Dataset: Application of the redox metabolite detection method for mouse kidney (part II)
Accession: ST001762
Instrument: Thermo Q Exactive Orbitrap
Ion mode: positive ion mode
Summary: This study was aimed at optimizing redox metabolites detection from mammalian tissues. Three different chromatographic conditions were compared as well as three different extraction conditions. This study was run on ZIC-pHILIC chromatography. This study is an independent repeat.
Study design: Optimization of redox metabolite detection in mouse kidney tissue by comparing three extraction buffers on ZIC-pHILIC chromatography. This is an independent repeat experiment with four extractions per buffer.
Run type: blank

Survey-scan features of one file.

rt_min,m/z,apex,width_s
6.38,550.411,1.9e5,43
6.38,224.128,1.6e5,29
6.38,130.086,1.1e5,9
6.38,107.070,1.1e5,16
6.38,155.118,9.1e4,10
6.40,468.390,2.1e5,83
6.40,330.616,2.0e5,29
6.40,212.060,1.9e5,47
6.40,611.184,1.8e5,72
6.40,156.138,1.8e5,27
6.40,282.221,1.4e5,10
6.40,187.108,1.1e5,9
6.40,335.196,9.7e4,7
6.43,261.242,3.5e5,71
6.43,214.253,1.8e5,111
6.43,128.082,1.6e5,27
6.43,125.096,1.4e5,13
6.43,570.457,1.4e5,66
6.43,104.042,1.1e5,15
6.45,278.269,2.9e5,29
6.45,205.137,1.6e5,32
6.45,250.188,1.3e5,13
6.45,111.117,1.2e5,16
6.48,524.361,2.6e5,49
6.48,168.123,2.5e5,102
6.48,233.915,1.7e5,47
6.48,127.075,1.3e5,16
6.48,326.378,8.3e4,7
6.50,397.270,1.1e5,7
6.53,275.258,1.4e5,38
6.53,316.285,9.5e4,24
6.55,256.263,1.7e5,74
6.55,357.283,1.4e5,29
6.55,482.369,1.4e5,10
6.55,230.175,1.3e5,44
6.55,359.122,1.0e5,15
6.58,603.466,2.3e5,62
6.58,495.352,1.8e5,21
6.58,449.367,1.7e5,44
6.58,466.279,1.7e5,19
